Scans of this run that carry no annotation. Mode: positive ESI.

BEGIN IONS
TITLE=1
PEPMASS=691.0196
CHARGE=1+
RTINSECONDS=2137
422.6940 604
438.8150 362
479.0600 327
506.9821 874
508.0710 500
521.9091 613
548.9890 999
553.9111 363
581.0870 505
630.9070 575
END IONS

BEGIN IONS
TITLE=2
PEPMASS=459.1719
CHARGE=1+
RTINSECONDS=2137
148.9561 659
158.9530 999
167.0900 259
224.9820 420
225.9991 652
240.0360 429
299.0630 278
299.8600 319
300.1890 410
383.4410 843
END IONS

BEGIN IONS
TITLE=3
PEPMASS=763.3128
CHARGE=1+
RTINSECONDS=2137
184.0380 999
185.0531 263
186.0470 227
286.3160 193
465.3120 28
467.2290 26
489.4821 37
490.1461 27
576.4330 43
746.2470 92
END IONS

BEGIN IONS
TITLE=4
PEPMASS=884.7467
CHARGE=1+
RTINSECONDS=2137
86.0500 45
104.0561 36
124.9621 22
184.0000 999
185.0490 132
284.1041 49
587.5780 27
599.7021 23
650.4790 32
703.5150 22
END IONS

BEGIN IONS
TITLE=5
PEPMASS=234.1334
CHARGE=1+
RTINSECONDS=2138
54.9570 237
70.9921 109
83.0030 211
101.0380 135
111.0431 658
128.8611 83
155.0030 825
173.0730 999
199.0730 140
217.0590 782
END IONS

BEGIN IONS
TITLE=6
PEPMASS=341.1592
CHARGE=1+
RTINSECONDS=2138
54.9831 107
57.0160 105
71.0690 108
72.9850 754
81.0270 93
85.0900 88
91.0981 630
95.0930 76
99.0640 999
325.1060 251
END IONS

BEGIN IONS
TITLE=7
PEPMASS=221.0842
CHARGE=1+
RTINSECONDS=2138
73.0281 177
75.0571 79
91.0400 143
93.0940 126
95.0410 53
121.0060 54
139.0690 54
149.0020 999
177.0350 92
208.9960 80
END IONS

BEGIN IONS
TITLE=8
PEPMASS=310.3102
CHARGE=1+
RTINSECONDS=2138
56.9740 288
83.0661 259
95.0361 335
97.0530 313
101.0930 999
106.9961 149
109.0830 219
123.0870 191
128.0930 151
250.0110 261
END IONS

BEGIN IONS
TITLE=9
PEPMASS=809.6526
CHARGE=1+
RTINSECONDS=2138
86.1150 72
146.8951 60
183.9751 999
185.0011 128
604.5930 48
626.5941 192
750.5850 123
751.0350 21
809.6600 120
END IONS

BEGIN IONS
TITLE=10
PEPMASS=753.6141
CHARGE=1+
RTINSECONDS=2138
86.1040 39
184.0930 999
185.0390 263
186.1320 106
570.3860 42
570.7310 36
END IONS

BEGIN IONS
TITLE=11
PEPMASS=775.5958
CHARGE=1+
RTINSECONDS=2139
86.0490 153
146.9691 379
184.0750 523
185.1070 94
314.2961 470
315.3500 999
570.6650 353
592.5790 695
716.6120 512
775.6000 593
END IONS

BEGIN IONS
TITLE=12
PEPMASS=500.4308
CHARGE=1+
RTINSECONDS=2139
55.9390 23
58.9180 30
74.0250 999
116.9860 27
185.1450 34
203.0941 119
398.3720 42
444.3520 53
500.4310 105
END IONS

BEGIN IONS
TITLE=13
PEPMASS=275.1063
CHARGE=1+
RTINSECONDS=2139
56.9170 139
94.9721 164
105.0610 999
109.0680 131
111.0730 171
123.0710 369
135.1580 162
149.0100 117
196.9931 495
257.2090 398
END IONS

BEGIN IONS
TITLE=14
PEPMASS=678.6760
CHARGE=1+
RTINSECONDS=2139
184.0500 114
312.3611 293
386.7340 263
401.8410 153
428.8120 199
470.7791 223
512.9431 209
527.9460 114
554.9761 331
660.7321 999
END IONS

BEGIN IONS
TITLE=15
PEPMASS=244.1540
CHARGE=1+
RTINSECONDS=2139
55.0041 679
57.0460 73
73.0151 246
83.0570 999
112.0410 74
159.9001 263
180.1731 76
188.0141 83
216.1470 102
226.0710 95
END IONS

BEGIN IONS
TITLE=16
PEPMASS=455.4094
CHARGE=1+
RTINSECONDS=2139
71.0190 189
80.9920 120
96.9921 143
149.1620 291
167.1570 315
177.1460 124
213.1290 176
231.1490 999
357.8930 239
385.7690 147
END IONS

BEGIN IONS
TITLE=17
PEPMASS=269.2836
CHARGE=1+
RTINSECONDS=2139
54.9120 323
56.9641 124
68.9970 81
71.0320 41
81.1111 51
85.1080 46
94.9750 54
99.1340 999
195.1290 38
251.0730 40
END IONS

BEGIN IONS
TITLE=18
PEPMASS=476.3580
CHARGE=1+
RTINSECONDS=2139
148.9991 457
167.0450 428
221.0901 661
224.9841 864
239.1100 999
295.1341 659
299.0300 815
313.1040 170
369.1761 678
381.3240 284
END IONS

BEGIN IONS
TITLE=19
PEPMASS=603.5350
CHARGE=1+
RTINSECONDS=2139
66.9750 425
68.9590 477
81.0410 999
83.0790 659
97.0471 627
109.1121 777
111.1470 456
121.0730 635
123.0240 598
135.1010 571
END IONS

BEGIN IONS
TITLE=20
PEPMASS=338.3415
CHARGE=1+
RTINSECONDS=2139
56.9431 999
68.9831 319
83.0230 290
87.9530 304
95.0670 306
100.0661 564
111.0340 306
210.1880 505
227.2320 568
249.0750 420
END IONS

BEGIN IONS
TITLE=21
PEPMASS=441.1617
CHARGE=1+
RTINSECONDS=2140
99.0611 999
153.0471 97
158.9370 104
181.1610 64
315.1111 66
351.9880 213
352.3101 154
356.8900 68
370.8780 72
381.3220 142
END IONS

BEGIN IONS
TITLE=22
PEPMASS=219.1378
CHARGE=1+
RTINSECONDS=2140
54.9371 105
83.0670 75
83.9620 64
100.1011 999
101.1380 65
110.9951 122
111.9731 174
155.0280 82
156.0331 221
174.0420 142
END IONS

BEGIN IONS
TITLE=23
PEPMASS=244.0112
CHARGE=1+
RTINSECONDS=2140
54.9831 858
56.9670 41
73.0451 244
83.0861 999
111.9311 42
130.0150 37
160.0300 171
188.0880 91
215.9960 112
226.1221 52
END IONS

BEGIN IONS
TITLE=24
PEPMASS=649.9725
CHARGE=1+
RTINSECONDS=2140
266.3160 232
279.3240 999
280.3340 917
281.2751 351
396.7431 237
399.7701 243
507.8820 614
522.9180 644
549.9030 805
631.7490 237
END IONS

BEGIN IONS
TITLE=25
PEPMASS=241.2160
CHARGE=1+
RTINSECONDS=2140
57.0590 999
68.9870 832
71.0810 520
83.1090 592
93.0310 434
97.1130 723
105.0150 513
109.1090 515
121.0510 677
185.1460 728
END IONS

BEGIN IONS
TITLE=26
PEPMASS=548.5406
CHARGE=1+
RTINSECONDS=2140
95.1010 893
97.0970 612
102.0900 621
110.8700 437
137.1410 487
148.9610 459
219.1260 999
237.1490 518
264.2100 877
380.7830 453
END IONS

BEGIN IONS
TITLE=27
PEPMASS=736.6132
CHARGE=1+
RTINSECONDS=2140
184.0921 999
185.1350 431
229.0251 577
437.2921 213
449.4210 622
465.2910 210
495.2640 264
551.4330 258
607.4590 349
663.4140 256
END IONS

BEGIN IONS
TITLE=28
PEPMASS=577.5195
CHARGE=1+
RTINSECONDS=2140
69.0420 408
70.9950 667
81.0221 969
83.0930 741
85.0871 521
95.0300 999
109.0720 579
135.0710 450
239.1210 682
265.2971 462
END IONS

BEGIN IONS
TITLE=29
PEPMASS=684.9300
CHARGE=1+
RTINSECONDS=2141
225.1270 284
354.9980 331
355.9340 392
359.1050 806
360.0350 999
383.3260 439
411.3170 657
429.1220 492
430.0570 567
439.4311 285
END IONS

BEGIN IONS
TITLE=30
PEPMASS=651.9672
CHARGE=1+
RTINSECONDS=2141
264.2161 999
265.2950 824
426.0221 198
467.9530 235
482.9051 161
509.8971 371
524.9930 161
551.9711 608
584.0210 204
633.7190 219
END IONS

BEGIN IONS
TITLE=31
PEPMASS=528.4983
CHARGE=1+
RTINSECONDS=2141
73.9621 37
85.0750 140
102.0760 999
133.0490 33
184.1380 79
228.0960 28
283.2610 37
402.7630 47
472.3051 29
END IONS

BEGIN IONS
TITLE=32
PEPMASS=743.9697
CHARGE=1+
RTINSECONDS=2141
384.7621 179
412.7870 420
427.8460 207
454.7490 340
469.7841 260
496.8910 458
511.8831 659
525.8480 189
538.8970 999
620.8950 702
END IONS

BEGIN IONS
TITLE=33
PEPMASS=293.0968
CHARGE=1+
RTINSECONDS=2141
56.9521 138
59.0330 104
81.0101 66
101.0581 776
121.1601 92
122.9710 999
149.0000 206
151.0150 75
196.9440 98
275.1991 77
END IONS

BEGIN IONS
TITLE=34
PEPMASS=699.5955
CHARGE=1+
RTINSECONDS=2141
71.0650 277
104.9901 999
166.9871 209
221.1041 312
225.0681 354
239.0600 616
240.0991 207
295.0390 300
296.1610 266
429.5020 235
END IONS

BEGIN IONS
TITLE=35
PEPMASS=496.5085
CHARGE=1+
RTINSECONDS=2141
184.0760 999
219.1500 43
313.1970 45
328.2340 55
356.9880 40
384.2150 188
384.8070 83
439.0260 37
440.2450 257
478.3980 200
END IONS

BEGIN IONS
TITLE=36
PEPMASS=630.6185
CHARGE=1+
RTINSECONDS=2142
252.2340 160
262.2200 530
264.2310 999
265.2570 69
278.2630 243
279.2761 342
280.3290 223
282.2860 165
356.7710 92
612.5671 169
END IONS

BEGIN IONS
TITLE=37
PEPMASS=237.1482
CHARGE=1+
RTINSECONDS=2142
56.9700 999
59.0030 886
68.9311 537
92.9800 553
95.1050 875
109.0360 728
111.1390 792
120.9960 524
149.0640 731
220.1610 891
END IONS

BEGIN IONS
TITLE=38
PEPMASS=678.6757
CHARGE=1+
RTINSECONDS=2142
184.0231 90
210.1221 78
312.2310 56
313.3470 98
511.1980 58
513.9611 121
528.9120 71
555.9710 172
643.8400 98
661.6021 999
END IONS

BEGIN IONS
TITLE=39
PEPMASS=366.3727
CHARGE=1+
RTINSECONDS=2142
56.9120 999
58.9770 755
68.9490 297
83.0611 297
88.1150 290
95.0460 463
97.0860 298
157.0271 531
306.1741 297
356.4380 342
END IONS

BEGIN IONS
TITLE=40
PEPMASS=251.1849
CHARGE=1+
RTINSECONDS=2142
57.0140 546
58.9720 999
59.8921 296
100.9710 139
149.0760 146
195.9980 414
223.8480 145
224.1640 164
234.1600 577
235.0690 664
END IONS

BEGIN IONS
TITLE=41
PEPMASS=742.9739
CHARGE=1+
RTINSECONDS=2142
184.1180 860
411.8380 328
426.7170 315
453.8430 409
495.9601 702
510.8130 663
524.8881 255
537.9290 999
619.7740 777
620.1770 252
END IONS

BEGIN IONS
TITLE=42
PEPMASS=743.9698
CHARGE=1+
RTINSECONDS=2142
184.0360 500
286.3470 999
429.5100 121
430.0601 121
456.8130 143
498.8321 258
513.8950 260
527.8130 110
540.9230 537
622.8210 353
END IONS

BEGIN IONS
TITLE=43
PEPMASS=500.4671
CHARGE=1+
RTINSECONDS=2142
55.9401 29
58.9991 31
71.0470 29
74.0891 999
83.0510 25
102.1301 42
185.1780 41
203.1540 132
402.7390 28
444.5430 25
END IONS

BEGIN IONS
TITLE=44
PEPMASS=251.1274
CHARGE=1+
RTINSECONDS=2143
56.9880 142
58.9831 999
69.0320 46
95.0990 102
98.9760 235
120.0170 80
149.0420 246
152.9720 72
163.0440 58
232.9710 128
END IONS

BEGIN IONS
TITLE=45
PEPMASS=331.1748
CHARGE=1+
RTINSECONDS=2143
57.0210 123
71.0400 86
81.0031 96
91.0220 92
98.9850 999
108.0850 148
149.0801 109
177.0250 98
270.9280 125
313.2250 175
END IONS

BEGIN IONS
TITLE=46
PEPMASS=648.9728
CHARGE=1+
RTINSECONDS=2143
264.3080 193
265.2921 124
266.2860 174
267.3070 114
278.2570 713
279.3440 999
280.3190 362
296.3100 77
297.3190 114
630.6260 140
END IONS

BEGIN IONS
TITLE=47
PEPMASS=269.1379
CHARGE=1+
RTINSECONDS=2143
54.9151 471
56.9290 940
70.0690 197
71.0181 678
88.0901 186
99.0930 999
100.0760 557
102.0761 168
158.0421 646
227.8080 185
END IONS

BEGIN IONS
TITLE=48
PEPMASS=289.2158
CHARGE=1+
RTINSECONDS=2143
56.9880 418
95.0001 453
98.9860 999
109.0770 461
120.9250 636
137.0920 340
163.0470 344
229.0840 496
243.1820 344
271.1121 810
END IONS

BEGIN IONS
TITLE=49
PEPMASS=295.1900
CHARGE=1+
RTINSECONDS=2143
56.9550 147
72.9670 266
74.0080 113
87.0091 93
91.0150 232
92.0110 120
225.0550 580
225.9550 999
227.0311 111
227.9900 196
END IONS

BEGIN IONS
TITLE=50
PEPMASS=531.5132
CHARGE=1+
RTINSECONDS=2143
56.9990 185
68.9600 246
70.9920 235
84.9711 216
95.0171 209
97.1320 276
104.0621 222
104.9750 999
109.1390 306
184.0651 205
END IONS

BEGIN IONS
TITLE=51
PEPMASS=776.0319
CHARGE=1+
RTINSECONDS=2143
384.7120 463
426.7191 535
468.8940 652
483.8600 348
510.9280 999
514.8880 513
542.8970 642
578.9390 495
606.0910 376
716.0040 558
END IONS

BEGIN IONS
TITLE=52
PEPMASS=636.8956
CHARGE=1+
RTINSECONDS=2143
264.2631 731
339.2690 430
386.8550 576
400.7740 464
428.4540 455
428.9170 540
470.7910 840
498.7400 430
512.9680 999
554.9740 595
END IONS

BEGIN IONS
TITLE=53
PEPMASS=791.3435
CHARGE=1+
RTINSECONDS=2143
86.0790 44
184.1310 999
185.0611 31
186.0431 27
314.3570 209
315.3061 270
506.2661 20
651.5560 71
733.5310 73
775.3560 104
END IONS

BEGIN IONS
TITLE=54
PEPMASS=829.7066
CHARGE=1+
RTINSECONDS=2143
151.0240 135
184.1220 999
285.1390 236
299.1211 132
301.2030 157
550.4160 137
563.4820 318
565.3801 367
646.5170 167
770.5430 119
END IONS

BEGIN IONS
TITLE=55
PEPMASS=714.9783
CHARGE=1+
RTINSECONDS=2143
355.7231 329
383.7621 538
425.8741 999
467.8961 789
482.8281 500
509.9131 988
513.8130 448
542.0190 302
577.9530 785
604.9400 494
END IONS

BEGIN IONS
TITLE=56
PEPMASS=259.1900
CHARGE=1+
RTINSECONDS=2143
56.9820 513
69.0250 556
101.0240 655
111.1030 999
122.9820 925
129.0101 614
149.1071 515
175.0821 807
203.2410 489
216.9400 475
END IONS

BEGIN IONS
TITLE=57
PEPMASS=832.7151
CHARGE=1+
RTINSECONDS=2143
86.0130 75
125.1080 21
146.8750 43
184.0500 999
184.9640 51
629.6071 26
651.5650 185
775.5430 67
END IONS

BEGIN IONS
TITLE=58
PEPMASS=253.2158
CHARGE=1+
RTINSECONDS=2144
56.9620 705
68.9720 308
82.9741 219
97.0110 240
98.9950 730
109.1240 265
122.9861 305
141.0820 596
179.1331 238
197.2120 999
END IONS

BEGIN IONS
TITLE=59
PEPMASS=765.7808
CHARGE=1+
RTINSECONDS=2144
184.0500 511
185.0231 243
195.1280 187
203.0840 289
264.0871 165
278.2550 999
624.5681 219
646.6040 262
709.6080 413
765.7891 557
END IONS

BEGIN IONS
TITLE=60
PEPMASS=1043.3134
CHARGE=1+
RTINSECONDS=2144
384.7420 519
399.7241 195
426.6671 619
467.7721 242
468.8510 489
510.8850 576
525.8250 428
552.9080 999
553.5060 196
584.9590 240
END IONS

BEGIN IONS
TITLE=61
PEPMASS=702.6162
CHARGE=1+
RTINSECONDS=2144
68.9601 43
95.0400 37
184.0741 999
185.1001 236
228.9470 200
230.0570 39
230.9860 40
466.4690 34
578.5940 33
642.3970 39
END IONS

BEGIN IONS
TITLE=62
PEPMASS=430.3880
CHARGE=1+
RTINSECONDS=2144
57.0530 207
163.0651 217
164.9940 999
166.0730 627
203.1560 364
204.0930 392
205.1360 488
206.1460 260
360.0640 447
374.3000 211
END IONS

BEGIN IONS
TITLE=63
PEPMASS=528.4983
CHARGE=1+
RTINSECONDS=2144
86.0790 72
102.0861 324
104.0561 779
183.9830 999
258.1480 36
452.1741 30
511.3851 177
511.7550 43
END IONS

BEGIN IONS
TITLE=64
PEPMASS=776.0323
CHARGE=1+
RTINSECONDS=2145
428.8000 318
470.8840 457
485.8790 371
512.8911 999
516.7571 378
544.9370 539
581.0310 238
593.9600 223
608.0610 539
718.1091 811
END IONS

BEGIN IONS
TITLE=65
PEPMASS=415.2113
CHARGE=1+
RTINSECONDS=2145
72.9280 42
85.0780 35
91.0680 59
110.9960 36
119.0751 999
120.1080 684
129.0060 59
216.0961 38
345.2391 34
345.8331 82
END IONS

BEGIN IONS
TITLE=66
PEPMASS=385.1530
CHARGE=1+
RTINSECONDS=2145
149.0510 221
166.9481 321
221.0720 303
222.9851 265
224.9851 555
226.9580 999
239.0610 282
240.0360 224
241.1131 208
301.1040 278
END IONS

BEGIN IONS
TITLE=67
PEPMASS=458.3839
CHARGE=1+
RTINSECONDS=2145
74.1001 92
109.1360 97
127.1661 999
153.0070 237
181.0651 320
185.0981 170
199.0620 264
203.1030 588
308.3491 695
315.2710 122
END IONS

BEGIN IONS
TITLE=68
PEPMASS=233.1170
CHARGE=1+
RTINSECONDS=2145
56.9470 999
59.0230 457
68.9540 213
121.0440 479
131.0520 246
159.0270 459
177.0470 414
178.0630 303
191.0810 353
215.1730 552
END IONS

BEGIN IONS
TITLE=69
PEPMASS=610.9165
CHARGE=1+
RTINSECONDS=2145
72.9960 259
239.0111 222
355.1000 639
356.0710 999
384.6601 229
426.9171 232
469.0381 229
510.9881 295
514.8550 199
610.9080 235
END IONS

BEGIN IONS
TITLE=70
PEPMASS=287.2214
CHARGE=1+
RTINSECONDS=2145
54.9230 209
56.9280 200
69.0241 579
98.9810 999
135.1560 156
149.1290 220
160.9970 159
175.0620 187
227.0940 193
269.1860 565
END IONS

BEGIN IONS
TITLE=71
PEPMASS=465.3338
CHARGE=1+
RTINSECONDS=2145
73.0251 276
81.0490 382
95.0700 344
123.0961 346
343.9980 278
359.9920 447
360.9391 999
362.1300 626
431.8930 787
447.4340 333
END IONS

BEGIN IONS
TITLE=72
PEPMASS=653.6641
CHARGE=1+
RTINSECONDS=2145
266.2490 38
267.2750 61
284.2780 100
285.3130 94
369.3690 83
469.9680 37
554.1360 36
617.7341 40
635.7580 999
653.6600 141
END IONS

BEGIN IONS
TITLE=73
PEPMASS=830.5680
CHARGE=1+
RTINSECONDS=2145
151.0340 171
184.0831 999
285.1150 435
285.9840 175
299.0920 258
564.5391 184
565.4600 242
566.4450 430
647.5970 768
771.5601 249
END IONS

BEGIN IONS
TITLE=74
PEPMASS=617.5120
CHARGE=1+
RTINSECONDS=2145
129.0860 253
266.2610 999
267.2680 595
357.8180 572
385.8510 599
400.7270 271
427.7290 703
469.9560 627
484.7601 209
512.1710 325
END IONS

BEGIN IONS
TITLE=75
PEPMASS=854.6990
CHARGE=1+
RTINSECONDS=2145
86.1030 260
146.8710 137
184.0590 999
185.0661 58
305.9300 52
649.7780 171
671.4501 126
671.8340 49
756.5350 57
795.6860 658
END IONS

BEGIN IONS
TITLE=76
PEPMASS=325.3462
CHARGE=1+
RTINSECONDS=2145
57.0530 999
69.0971 583
71.0871 541
81.0640 577
83.0270 948
85.0910 618
97.0980 530
107.0810 410
265.2160 596
307.2061 618
END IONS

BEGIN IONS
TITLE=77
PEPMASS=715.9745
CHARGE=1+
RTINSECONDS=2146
356.7470 460
426.8550 924
441.7500 324
468.8670 811
483.8950 364
510.9750 999
514.7930 502
542.8391 364
578.9011 625
605.9880 506
END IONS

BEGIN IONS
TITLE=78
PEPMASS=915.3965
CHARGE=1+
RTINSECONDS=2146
85.9840 125
88.1240 159
142.0720 999
470.0211 88
523.0920 74
555.2850 84
603.5190 89
647.3840 120
681.3280 99
830.7250 161
END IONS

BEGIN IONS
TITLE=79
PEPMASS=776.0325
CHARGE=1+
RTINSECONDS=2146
444.7600 308
471.8320 495
486.8340 364
514.0330 999
516.9050 371
567.0340 461
582.0231 765
609.0380 495
718.8821 330
719.1870 363
END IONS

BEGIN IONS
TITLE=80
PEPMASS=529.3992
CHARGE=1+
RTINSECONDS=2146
102.0800 264
103.1000 87
104.1150 754
143.0961 22
184.0271 999
258.0121 23
346.2910 42
511.5260 209
END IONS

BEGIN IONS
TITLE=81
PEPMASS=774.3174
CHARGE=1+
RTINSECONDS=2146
315.2831 557
316.3080 557
384.7910 563
426.7860 568
468.8440 627
510.9320 999
514.8030 534
542.9221 539
578.9611 575
715.9771 655
END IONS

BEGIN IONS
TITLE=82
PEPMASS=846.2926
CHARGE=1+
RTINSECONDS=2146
149.0030 291
166.9780 356
221.1650 872
225.0840 986
239.0521 999
286.2201 234
295.0900 371
298.9350 482
299.2820 245
369.0331 323
END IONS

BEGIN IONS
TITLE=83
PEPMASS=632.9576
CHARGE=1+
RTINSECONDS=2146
252.2731 103
264.3021 999
282.2820 144
382.7831 29
424.7960 40
439.7620 28
466.7990 42
508.9371 46
551.1340 55
614.6691 54
END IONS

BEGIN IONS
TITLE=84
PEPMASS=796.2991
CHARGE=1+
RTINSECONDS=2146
86.0830 36
102.1340 32
184.0251 999
185.1181 125
185.9920 28
END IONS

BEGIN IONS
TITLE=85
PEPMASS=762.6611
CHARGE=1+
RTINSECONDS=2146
86.0841 30
184.1150 999
185.1160 246
186.0650 129
END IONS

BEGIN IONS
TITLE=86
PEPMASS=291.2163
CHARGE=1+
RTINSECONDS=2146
57.0170 476
81.0861 165
95.0970 325
105.0380 279
120.9410 999
122.9250 224
197.0190 409
213.0820 216
231.1721 138
273.0410 205
END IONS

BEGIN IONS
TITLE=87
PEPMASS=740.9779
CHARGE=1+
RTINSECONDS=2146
184.0110 999
185.0090 161
396.9610 87
451.3371 72
451.7621 73
493.9211 172
508.9090 253
535.8450 160
617.8831 393
699.2490 97
END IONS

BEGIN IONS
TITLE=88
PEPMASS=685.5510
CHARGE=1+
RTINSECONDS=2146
73.0240 93
272.2211 51
299.0881 55
356.1180 62
359.0340 169
383.4030 109
384.3231 156
412.3461 94
428.9521 56
570.5530 999
END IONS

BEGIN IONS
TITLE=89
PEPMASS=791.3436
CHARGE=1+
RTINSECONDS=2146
184.0380 999
185.0871 90
316.2820 227
316.7140 101
492.1900 44
552.1641 59
698.7340 50
734.5450 69
775.5490 77
776.4391 131
END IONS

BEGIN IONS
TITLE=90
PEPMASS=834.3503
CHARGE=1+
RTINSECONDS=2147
86.1100 58
146.9830 39
184.0531 999
185.0990 27
314.2850 85
629.5040 29
651.6530 142
774.4380 38
775.3720 33
775.7391 33
END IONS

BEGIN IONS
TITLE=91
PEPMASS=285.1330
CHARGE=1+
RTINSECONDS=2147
55.0271 547
57.0011 836
62.9260 438
88.0531 581
99.0810 999
142.1351 420
143.0730 494
144.0990 641
268.9080 724
270.9621 423
END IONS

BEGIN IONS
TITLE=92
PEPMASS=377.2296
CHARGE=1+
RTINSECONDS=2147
57.0100 117
102.1130 535
105.0160 190
175.0270 102
233.2190 93
265.2710 102
318.1070 161
322.0740 151
335.1681 180
336.1870 999
END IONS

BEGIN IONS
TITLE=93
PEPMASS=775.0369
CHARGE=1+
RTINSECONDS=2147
314.3560 567
315.3240 999
425.7570 129
467.8810 140
482.8800 88
509.9531 211
513.7950 100
541.8970 154
577.8620 107
715.0311 145
END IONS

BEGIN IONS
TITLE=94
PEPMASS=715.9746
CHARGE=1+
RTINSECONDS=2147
384.8590 327
385.6900 753
427.8540 559
442.9061 416
469.9180 539
484.8940 498
511.8720 999
543.8411 445
579.9460 431
607.0991 384
END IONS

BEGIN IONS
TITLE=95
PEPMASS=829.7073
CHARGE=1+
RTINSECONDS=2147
146.9160 152
184.1181 999
185.1310 142
285.0180 169
301.0960 149
564.4030 174
567.3240 132
607.5740 157
648.5131 602
772.5601 194
END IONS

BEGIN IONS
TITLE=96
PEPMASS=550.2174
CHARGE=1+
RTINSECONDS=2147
221.1181 100
222.9860 125
239.1780 103
240.0970 83
356.8180 454
385.0261 629
426.8030 999
468.8250 489
497.2331 119
510.8430 235
END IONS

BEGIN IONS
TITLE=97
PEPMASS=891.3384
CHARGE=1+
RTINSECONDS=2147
146.9971 47
313.9780 44
314.3451 999
413.4460 44
465.7480 44
621.4921 69
623.6150 193
747.4680 150
806.4530 141
874.2560 69
END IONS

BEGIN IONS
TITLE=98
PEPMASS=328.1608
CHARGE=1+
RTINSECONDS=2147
57.0110 138
73.0180 49
98.9930 214
111.0151 44
152.9980 48
221.0240 795
225.0310 305
233.9770 81
239.1091 999
311.0290 50
END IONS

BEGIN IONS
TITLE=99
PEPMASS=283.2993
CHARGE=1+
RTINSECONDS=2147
54.9170 110
56.9711 25
88.0031 338
142.0730 999
END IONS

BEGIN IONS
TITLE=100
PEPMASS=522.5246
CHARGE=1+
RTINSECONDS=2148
69.0971 46
83.0110 45
86.0920 52
104.0720 733
111.1051 56
149.1410 65
184.0891 999
185.0681 63
339.4180 53
504.2801 178
END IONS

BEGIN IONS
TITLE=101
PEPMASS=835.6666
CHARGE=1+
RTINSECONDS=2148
86.0670 92
125.0870 22
146.9150 37
184.0430 999
185.1250 154
186.0190 24
630.6951 28
652.6611 460
776.6450 253
END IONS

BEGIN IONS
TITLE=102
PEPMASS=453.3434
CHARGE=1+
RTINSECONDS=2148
66.9251 104
68.9810 158
71.0650 212
81.0960 112
209.0180 168
210.1560 379
227.1261 202
336.2530 137
417.2811 123
435.3510 999
END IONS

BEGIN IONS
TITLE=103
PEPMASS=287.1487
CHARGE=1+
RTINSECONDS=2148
54.9600 277
57.0170 338
69.0260 781
97.1041 275
99.1020 999
111.0760 818
147.0180 271
161.0611 392
227.0811 280
269.1060 338
END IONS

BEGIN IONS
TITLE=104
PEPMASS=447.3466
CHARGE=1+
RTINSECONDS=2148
56.9360 202
71.0551 270
73.9260 125
85.0490 356
98.9900 97
148.9840 999
150.0401 356
166.8890 198
167.8961 200
361.9120 500
END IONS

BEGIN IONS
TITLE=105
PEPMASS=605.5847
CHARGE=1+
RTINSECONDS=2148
83.0520 64
95.0760 104
109.1171 72
225.0870 63
264.2300 97
265.2750 109
272.2521 57
299.3290 999
346.3361 927
570.5610 805
END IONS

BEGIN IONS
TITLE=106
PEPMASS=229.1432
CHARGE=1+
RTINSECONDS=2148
55.0040 727
56.9591 306
83.0910 354
88.0370 328
95.0881 369
108.0990 999
109.0850 318
114.1160 501
115.0200 407
150.9261 453
END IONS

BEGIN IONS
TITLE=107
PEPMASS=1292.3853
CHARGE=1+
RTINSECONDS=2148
149.0191 156
224.9601 274
238.9670 187
285.0490 703
299.0230 838
300.1440 223
355.0880 943
356.1540 704
358.9900 999
359.9920 436
END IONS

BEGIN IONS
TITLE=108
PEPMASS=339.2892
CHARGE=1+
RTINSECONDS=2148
56.9700 874
69.0421 883
71.0620 508
80.9690 463
83.0450 894
95.1181 700
97.0920 999
111.0940 535
283.1940 506
304.3380 671
END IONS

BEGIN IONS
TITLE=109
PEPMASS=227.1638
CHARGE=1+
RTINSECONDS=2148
54.9971 999
57.0020 63
68.9750 57
72.9881 216
83.0441 510
95.0220 47
100.0691 92
121.0740 56
123.1380 41
209.0740 79
END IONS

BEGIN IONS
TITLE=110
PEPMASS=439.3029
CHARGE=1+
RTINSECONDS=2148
56.9500 113
70.9840 35
83.0321 35
102.1180 69
109.0650 48
123.0730 28
327.1360 942
379.3140 131
383.1520 999
421.2841 35
END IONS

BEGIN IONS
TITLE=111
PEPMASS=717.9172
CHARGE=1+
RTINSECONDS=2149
184.0251 467
386.7070 367
428.8210 999
470.9020 643
485.7760 369
512.9140 466
516.7791 345
566.0000 429
580.8850 570
608.0200 330
END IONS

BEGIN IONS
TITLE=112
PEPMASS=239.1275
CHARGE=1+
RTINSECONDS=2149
44.9151 534
57.0011 529
73.0470 438
89.0150 324
91.0220 646
94.9830 231
105.0100 406
123.0001 237
137.1210 193
220.9931 999
END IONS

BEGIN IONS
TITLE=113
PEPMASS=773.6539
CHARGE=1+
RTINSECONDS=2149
86.1111 48
184.0901 999
185.1010 107
466.8820 48
509.0750 33
512.8480 25
576.9800 27
649.6161 96
713.9351 30
773.6480 119
END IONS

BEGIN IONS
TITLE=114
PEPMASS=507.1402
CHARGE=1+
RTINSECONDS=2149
104.0161 232
123.0280 999
123.9550 207
354.0700 91
381.8050 387
382.1821 125
424.0050 271
448.1171 103
465.7751 95
490.3120 170
END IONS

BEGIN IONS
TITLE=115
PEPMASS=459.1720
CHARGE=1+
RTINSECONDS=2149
159.0240 999
167.0811 424
221.1100 366
225.0681 360
226.0520 390
238.9931 401
239.9400 410
299.1660 301
300.0530 501
383.3650 828
END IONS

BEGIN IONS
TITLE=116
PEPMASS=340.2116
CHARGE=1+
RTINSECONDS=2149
56.9720 999
97.0981 372
100.1060 697
109.0881 340
111.0820 353
210.1410 472
213.1371 385
227.1091 488
267.2001 462
284.2570 365
END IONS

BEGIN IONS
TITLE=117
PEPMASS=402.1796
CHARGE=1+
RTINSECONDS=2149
98.9491 999
100.0340 351
171.0631 148
222.1280 215
224.9850 354
226.0210 460
238.9940 249
240.1710 272
296.2191 272
300.0861 193
END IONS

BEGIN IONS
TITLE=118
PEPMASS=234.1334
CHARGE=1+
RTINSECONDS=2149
44.9660 198
82.9800 114
89.0601 108
101.1380 125
111.0480 582
147.0260 109
155.0840 825
172.9530 983
199.0280 114
217.1960 999
END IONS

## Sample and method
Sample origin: Homo sapiens
Acquired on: Orbitrap Eclipse
Method: MS/MS in quadrupole linear ion trap
Material: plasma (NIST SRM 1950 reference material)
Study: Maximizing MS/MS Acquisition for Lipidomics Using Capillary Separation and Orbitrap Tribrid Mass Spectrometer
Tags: lipidomics, nanoLC, tribrid instrument
